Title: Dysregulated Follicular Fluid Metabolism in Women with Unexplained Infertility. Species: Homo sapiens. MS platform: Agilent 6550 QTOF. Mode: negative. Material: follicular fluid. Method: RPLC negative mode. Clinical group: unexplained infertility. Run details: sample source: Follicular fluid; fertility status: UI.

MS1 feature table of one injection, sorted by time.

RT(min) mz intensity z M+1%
22.18 146.987 4.3e2 - -
22.18 272.905 4.1e2 - -
22.18 341.005 3.5e2 - -
22.20 268.799 4.1e2 - -
22.20 202.803 4.0e2 - -
22.20 182.953 3.7e2 - -
22.22 230.986 6.8e2 - -
22.22 202.828 4.0e2 - -
22.23 314.989 4.0e2 - -
22.25 242.986 6.2e2 - -
22.25 170.984 4.2e2 - -
22.25 256.821 4.2e2 - -
22.29 253.826 4.7e2 - -
22.30 222.840 4.5e2 - -
22.30 175.838 4.3e2 - -
22.30 214.925 3.1e2 - -
22.32 220.926 5.8e2 - -
22.34 154.949 7.7e2 - -
22.34 286.912 5.0e2 - -
22.34 258.919 4.5e2 - -
22.34 260.781 3.3e2 - -
22.35 204.824 5.8e2 - -
22.37 170.946 5.2e2 - -
22.39 230.983 4.1e2 - -
22.39 144.946 4.0e2 - -
22.39 310.915 4.0e2 - -
22.40 264.782 4.8e2 - -
22.40 408.895 3.7e2 - -
22.40 180.858 3.4e2 - -
22.40 177.841 3.3e2 - -
22.42 228.991 4.2e2 - -
22.42 208.984 2.7e2 - -
22.44 187.001 4.2e2 - -
22.47 152.882 6.3e2 - -
22.47 214.925 3.8e2 - -
22.49 154.959 7.8e2 - -
22.49 160.910 5.4e2 - -
22.51 155.906 5.5e2 - -
22.52 176.916 4.7e2 - -
22.52 286.911 4.2e2 - -
22.52 220.981 4.2e2 - -
22.52 254.768 4.1e2 - -
22.54 204.822 5.5e2 - -
22.54 216.921 3.2e2 - -
22.56 272.905 4.9e2 - -
22.56 310.879 4.9e2 - -
22.56 280.989 3.2e2 - -
22.57 212.894 6.8e2 - -
22.57 180.990 5.9e2 - -
22.57 165.837 5.6e2 - -
22.57 260.786 5.1e2 - -
22.57 242.984 4.8e2 - -
22.57 182.954 4.3e2 - -
22.59 222.842 5.4e2 - -
22.59 282.981 4.3e2 - -
22.59 311.882 4.2e2 - -
22.59 316.876 4.2e2 - -
22.59 250.996 3.9e2 - -
22.59 297.820 3.4e2 - -
22.61 112.905 4.3e2 - -
22.61 162.999 3.7e2 - -
22.62 154.947 1.1e3 - -
22.62 180.985 5.0e2 - -
22.66 208.903 1.0e3 - -
22.66 177.843 4.5e2 - -
22.66 246.997 3.5e2 - -
22.66 236.897 2.6e2 - -
22.68 168.837 8.4e2 - -
22.68 220.927 6.7e2 - -
22.68 146.986 3.6e2 - -
22.68 264.989 3.0e2 - -
22.71 133.885 6.0e2 - -
22.71 373.007 3.1e2 - -
22.73 200.920 5.5e2 - -
22.74 300.990 3.0e2 - -
22.76 112.903 3.9e2 - -
22.76 186.874 3.0e2 - -
22.78 232.925 1.1e3 - -
22.78 176.918 3.5e2 - -
22.81 256.822 5.5e2 - -
22.81 230.861 3.6e2 - -
22.81 214.923 3.6e2 - -
22.81 274.994 2.7e2 - -
22.85 248.996 3.6e2 - -
22.85 142.991 3.3e2 - -
22.88 228.860 4.6e2 - -
22.88 170.944 4.0e2 - -
22.88 220.983 3.7e2 - -
22.92 264.988 3.9e2 - -
